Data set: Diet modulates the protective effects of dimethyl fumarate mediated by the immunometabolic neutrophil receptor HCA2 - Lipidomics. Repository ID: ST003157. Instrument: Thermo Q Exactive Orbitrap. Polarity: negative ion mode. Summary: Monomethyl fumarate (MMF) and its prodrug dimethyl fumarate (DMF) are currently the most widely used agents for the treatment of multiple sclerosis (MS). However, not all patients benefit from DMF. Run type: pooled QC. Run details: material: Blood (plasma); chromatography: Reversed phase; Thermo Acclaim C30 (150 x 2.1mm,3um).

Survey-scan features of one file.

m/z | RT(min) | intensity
872.602 | 9.31 | 4.4e5
2479.663 | 9.31 | 3.9e5
974.508 | 9.31 | 3.3e5
2462.692 | 9.31 | 2.2e5
1603.127 | 9.31 | 1.7e5
876.578 | 9.37 | 5.8e5
814.560 | 9.37 | 4.2e5
1619.103 | 9.37 | 3.8e5
2505.669 | 9.37 | 3.7e5
818.545 | 9.37 | 3.2e5
845.566 | 9.37 | 2.5e5
1590.062 | 9.37 | 2.4e5
2547.646 | 9.37 | 1.7e5
2466.711 | 9.37 | 1.7e5
1576.107 | 9.37 | 1.6e5
2402.665 | 9.37 | 1.4e5
362.167 | 9.37 | 1.2e5
1548.099 | 9.42 | 4.8e5
1791.101 | 9.42 | 4.8e5
1816.113 | 9.42 | 2.9e5
848.544 | 9.42 | 2.9e5
1764.083 | 9.42 | 2.9e5
895.550 | 9.42 | 1.7e5
2573.666 | 9.42 | 1.7e5
1746.111 | 9.42 | 1.7e5
1766.087 | 9.42 | 1.3e5
1476.857 | 9.47 | 4.7e5
834.526 | 9.47 | 2.7e5
767.535 | 9.47 | 2.0e5
988.553 | 9.53 | 5.7e5
782.496 | 9.53 | 5.2e5
1001.567 | 9.53 | 3.2e5
1718.160 | 9.53 | 2.9e5
736.577 | 9.58 | 5.0e5
2450.695 | 9.58 | 1.5e5
2657.635 | 9.58 | 9.4e4
2445.724 | 9.64 | 5.8e5
2555.665 | 9.64 | 5.4e5
2603.655 | 9.64 | 5.0e5
1704.140 | 9.64 | 4.4e5
2524.700 | 9.64 | 4.2e5
2513.704 | 9.64 | 3.9e5
2601.648 | 9.64 | 3.6e5
2577.649 | 9.64 | 3.3e5
2500.700 | 9.64 | 3.2e5
2544.678 | 9.64 | 3.2e5
2489.713 | 9.64 | 2.8e5
842.547 | 9.64 | 2.6e5
1829.107 | 9.64 | 2.4e5
1053.463 | 9.64 | 2.3e5
2659.640 | 9.64 | 2.3e5
2570.688 | 9.64 | 2.3e5
852.645 | 9.64 | 2.2e5
2491.711 | 9.64 | 2.1e5
1711.098 | 9.64 | 2.1e5
1668.122 | 9.64 | 2.0e5
2420.713 | 9.64 | 1.9e5
2521.675 | 9.64 | 1.9e5
2616.670 | 9.64 | 1.9e5
2618.642 | 9.64 | 1.6e5
2636.641 | 9.64 | 1.6e5
2683.633 | 9.64 | 1.6e5
2427.679 | 9.64 | 1.5e5
2560.688 | 9.64 | 1.4e5
2650.646 | 9.64 | 1.2e5
730.541 | 9.71 | 5.5e5
911.564 | 9.71 | 4.5e5
2645.636 | 9.71 | 2.4e5
1688.182 | 9.71 | 2.2e5
967.555 | 9.71 | 2.1e5
2613.661 | 9.71 | 2.0e5
2589.659 | 9.71 | 2.0e5
2554.665 | 9.71 | 1.6e5
2632.633 | 9.71 | 1.5e5
1899.098 | 9.71 | 1.3e5
2488.696 | 9.71 | 1.2e5
1089.513 | 9.77 | 5.6e5
1805.099 | 9.77 | 4.3e5
756.519 | 9.77 | 4.0e5
819.578 | 9.77 | 3.9e5
1730.154 | 9.77 | 3.5e5
814.501 | 9.77 | 3.4e5
1787.138 | 9.77 | 2.2e5
1798.138 | 9.77 | 1.8e5
1873.085 | 9.77 | 1.8e5
2671.641 | 9.77 | 1.7e5
809.516 | 9.77 | 1.6e5
1780.087 | 9.77 | 1.1e5
2669.648 | 9.77 | 1.1e5
857.602 | 9.82 | 5.3e5
736.551 | 9.82 | 3.3e5
782.534 | 9.82 | 2.9e5
1014.569 | 9.82 | 2.4e5
899.568 | 9.82 | 1.9e5
1842.122 | 9.82 | 1.5e5
1601.157 | 9.82 | 1.2e5
1800.155 | 9.82 | 9.8e4
1840.084 | 9.82 | 9.3e4
791.608 | 9.87 | 5.8e5
1646.131 | 9.87 | 3.7e5
1713.109 | 9.87 | 2.6e5
1750.124 | 9.87 | 2.4e5
1725.113 | 9.87 | 2.1e5
1056.540 | 9.87 | 1.9e5
1692.143 | 9.87 | 1.8e5
1816.114 | 9.87 | 1.6e5
1657.131 | 9.87 | 1.6e5
798.534 | 9.87 | 1.4e5
961.477 | 9.87 | 1.2e5
1619.110 | 9.87 | 1.1e5
1786.147 | 9.87 | 1.1e5
1876.090 | 9.87 | 1.0e5
946.536 | 9.87 | 1.0e5
935.586 | 9.87 | 9.7e4
1944.080 | 9.87 | 8.0e4
1014.523 | 9.87 | 8.0e4
919.617 | 9.93 | 5.4e5
1065.513 | 9.93 | 5.0e5
976.552 | 9.93 | 3.7e5
1133.500 | 9.93 | 2.8e5
938.536 | 9.93 | 2.4e5
987.605 | 9.93 | 2.3e5
1044.540 | 9.93 | 1.8e5
1126.542 | 9.93 | 1.7e5
405.190 | 9.93 | 1.4e5
1055.592 | 9.93 | 1.4e5
1112.530 | 9.93 | 1.3e5
777.542 | 9.99 | 5.2e5
1194.533 | 9.99 | 1.0e5
832.514 | 10.05 | 4.9e5
816.519 | 10.05 | 2.6e5
900.501 | 10.05 | 2.5e5
1074.510 | 10.05 | 9.1e4
1262.519 | 10.05 | 5.5e4
873.552 | 10.09 | 4.6e5
1006.524 | 10.09 | 1.6e5
1142.496 | 10.09 | 7.6e4
1016.544 | 10.15 | 3.8e5
1084.531 | 10.15 | 2.4e5
726.547 | 10.15 | 2.0e5
1156.515 | 10.15 | 1.7e5
974.573 | 10.19 | 5.3e5
1020.540 | 10.19 | 4.9e5
806.537 | 10.19 | 3.9e5
762.567 | 10.19 | 3.4e5
1042.561 | 10.19 | 3.3e5
1596.158 | 10.19 | 2.8e5
1088.528 | 10.19 | 2.7e5
1736.134 | 10.19 | 2.1e5
786.531 | 10.19 | 1.9e5
1804.119 | 10.19 | 1.8e5
1585.172 | 10.19 | 1.5e5
1760.163 | 10.19 | 1.2e5
1127.548 | 10.19 | 1.1e5
1790.108 | 10.19 | 8.6e4
1792.120 | 10.19 | 8.3e4
1304.489 | 10.19 | 6.9e4
1100.527 | 10.25 | 5.0e5
1600.161 | 10.25 | 4.2e5
1622.174 | 10.25 | 3.9e5
1058.556 | 10.25 | 3.2e5
1668.148 | 10.25 | 3.1e5
910.580 | 10.25 | 3.0e5
1758.158 | 10.25 | 2.8e5
1691.169 | 10.25 | 2.7e5
845.567 | 10.25 | 2.3e5
1626.175 | 10.25 | 2.1e5
1827.147 | 10.25 | 1.7e5
1694.162 | 10.25 | 1.5e5
820.549 | 10.25 | 1.4e5
1169.516 | 10.25 | 1.3e5
1236.501 | 10.25 | 1.2e5
1763.149 | 10.25 | 1.2e5
913.555 | 10.25 | 1.0e5
1110.483 | 10.25 | 1.0e5
1952.090 | 10.25 | 7.7e4
774.532 | 10.31 | 5.2e5
1748.129 | 10.31 | 4.2e5
752.525 | 10.31 | 3.6e5
1842.131 | 10.31 | 2.6e5
1816.118 | 10.31 | 2.6e5
1650.181 | 10.31 | 2.3e5
1884.105 | 10.31 | 1.7e5
1719.163 | 10.31 | 1.6e5
1734.153 | 10.31 | 1.6e5
1936.113 | 10.31 | 1.4e5
1910.121 | 10.31 | 1.4e5
1802.149 | 10.31 | 1.2e5
362.167 | 10.31 | 1.1e5
854.678 | 10.31 | 9.6e4
895.581 | 10.37 | 3.0e5
1716.192 | 10.37 | 2.4e5
1026.525 | 10.37 | 2.0e5
1859.114 | 10.37 | 1.9e5
1814.149 | 10.37 | 1.6e5
1696.162 | 10.37 | 1.3e5
2541.734 | 10.37 | 1.1e5
972.596 | 10.37 | 1.1e5
854.508 | 10.37 | 8.9e4
2601.697 | 10.37 | 7.9e4
